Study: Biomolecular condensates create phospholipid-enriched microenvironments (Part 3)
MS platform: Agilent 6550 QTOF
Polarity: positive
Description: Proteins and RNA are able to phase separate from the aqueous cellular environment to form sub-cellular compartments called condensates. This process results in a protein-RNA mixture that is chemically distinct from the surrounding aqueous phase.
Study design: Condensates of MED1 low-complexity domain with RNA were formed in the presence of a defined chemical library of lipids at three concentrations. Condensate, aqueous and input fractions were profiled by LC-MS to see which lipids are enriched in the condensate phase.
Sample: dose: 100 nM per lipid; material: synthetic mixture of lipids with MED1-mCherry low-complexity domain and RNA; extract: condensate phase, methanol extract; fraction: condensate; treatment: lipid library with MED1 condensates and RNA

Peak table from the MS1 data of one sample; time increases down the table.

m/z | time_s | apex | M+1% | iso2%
651.134 | 1023 | 2.2e4 | - | -
327.209 | 1025 | 9.5e3 | - | -
652.137 | 1026 | 6.0e3 | - | -
328.112 | 1027 | 1.7e4 | - | -
332.103 | 1027 | 1.1e4 | - | -
412.281 | 1028 | 1.2e4 | - | -
379.182 | 1030 | 1.0e4 | - | -
473.265 | 1031 | 8.5e3 | - | -
427.281 | 1032 | 9.1e3 | - | -
345.117 | 1033 | 1.6e4 | - | -
368.255 | 1035 | 3.6e4 | - | -
638.100 | 1037 | 3.9e3 | - | -
682.064 | 1038 | 6.3e3 | - | -
299.228 | 1039 | 4.8e3 | - | -
660.082 | 1041 | 5.0e3 | - | -
259.197 | 1041 | 4.2e3 | - | -
385.303 | 1041 | 3.7e3 | - | -
313.144 | 1041 | 3.7e3 | - | -
344.014 | 1042 | 1.1e4 | - | -
376.211 | 1042 | 4.7e3 | - | -
285.241 | 1042 | 4.0e3 | - | -
299.222 | 1043 | 5.0e3 | - | -
261.239 | 1043 | 4.2e3 | - | -
273.217 | 1043 | 3.6e3 | - | -
354.238 | 1043 | 2.9e3 | - | -
428.284 | 1044 | 3.0e3 | - | -
673.116 | 1045 | 1.8e4 | - | -
704.046 | 1045 | 7.2e3 | - | -
301.212 | 1045 | 4.4e3 | - | -
675.467 | 1045 | 2.7e3 | - | -
299.255 | 1046 | 3.8e3 | - | -
245.188 | 1046 | 2.6e3 | - | -
261.221 | 1046 | 2.5e3 | - | -
292.277 | 1046 | 2.4e3 | - | -
361.195 | 1046 | 1.8e3 | - | -
313.197 | 1047 | 4.9e3 | - | -
308.279 | 1047 | 3.0e3 | - | -
275.165 | 1048 | 4.0e3 | - | -
335.126 | 1048 | 3.8e3 | - | -
181.123 | 1048 | 2.1e3 | - | -
289.173 | 1048 | 2.0e3 | - | -
726.028 | 1049 | 7.0e3 | - | -
747.479 | 1049 | 5.0e3 | - | -
169.086 | 1049 | 4.1e3 | - | -
211.170 | 1049 | 2.3e3 | - | -
411.358 | 1049 | 2.2e3 | - | -
387.252 | 1049 | 2.1e3 | - | -
254.146 | 1049 | 2.1e3 | - | -
1062.082 | 1049 | 1.7e3 | - | -
247.225 | 1050 | 4.0e3 | - | -
199.133 | 1050 | 2.4e3 | - | -
354.283 | 1050 | 2.2e3 | - | -
537.024 | 1050 | 2.0e3 | - | -
296.107 | 1050 | 1.9e3 | - | -
390.977 | 1051 | 5.5e3 | - | -
305.269 | 1051 | 2.3e3 | - | -
295.261 | 1051 | 2.1e3 | - | -
123.081 | 1051 | 2.0e3 | - | -
204.121 | 1052 | 3.1e3 | - | -
275.199 | 1052 | 1.7e3 | - | -
302.019 | 1053 | 5.4e3 | - | -
748.010 | 1053 | 5.3e3 | 31 | -
359.183 | 1053 | 3.6e3 | - | -
286.204 | 1053 | 2.7e3 | - | -
727.031 | 1053 | 2.5e3 | - | -
397.341 | 1053 | 2.3e3 | - | -
241.143 | 1053 | 2.1e3 | - | -
286.241 | 1053 | 2.1e3 | - | -
111.054 | 1053 | 2.1e3 | - | -
299.228 | 1054 | 5.7e3 | - | -
201.112 | 1054 | 3.2e3 | - | -
278.266 | 1054 | 2.1e3 | - | -
427.352 | 1054 | 2.0e3 | - | -
389.973 | 1055 | 3.2e4 | - | -
365.996 | 1055 | 4.7e3 | - | -
372.259 | 1055 | 4.1e3 | - | -
355.326 | 1055 | 2.5e3 | - | -
471.977 | 1055 | 2.5e3 | - | -
451.316 | 1055 | 2.3e3 | - | -
339.248 | 1055 | 2.3e3 | - | -
193.123 | 1055 | 2.3e3 | - | -
289.177 | 1055 | 2.2e3 | - | -
361.162 | 1055 | 2.1e3 | - | -
335.181 | 1056 | 8.7e3 | - | -
769.991 | 1056 | 3.3e3 | - | -
278.146 | 1056 | 3.1e3 | - | -
387.284 | 1056 | 2.4e3 | - | -
270.143 | 1056 | 2.1e3 | - | -
397.267 | 1056 | 2.0e3 | - | -
250.224 | 1056 | 1.9e3 | - | -
239.090 | 1057 | 2.6e3 | - | -
345.238 | 1057 | 2.3e3 | - | -
243.169 | 1057 | 2.2e3 | - | -
301.249 | 1057 | 2.2e3 | - | -
401.208 | 1057 | 2.0e3 | - | -
507.943 | 1058 | 7.5e3 | - | -
257.177 | 1058 | 4.5e3 | - | -
313.148 | 1058 | 3.7e3 | - | -
286.238 | 1058 | 2.4e3 | - | -
195.066 | 1058 | 2.1e3 | - | -
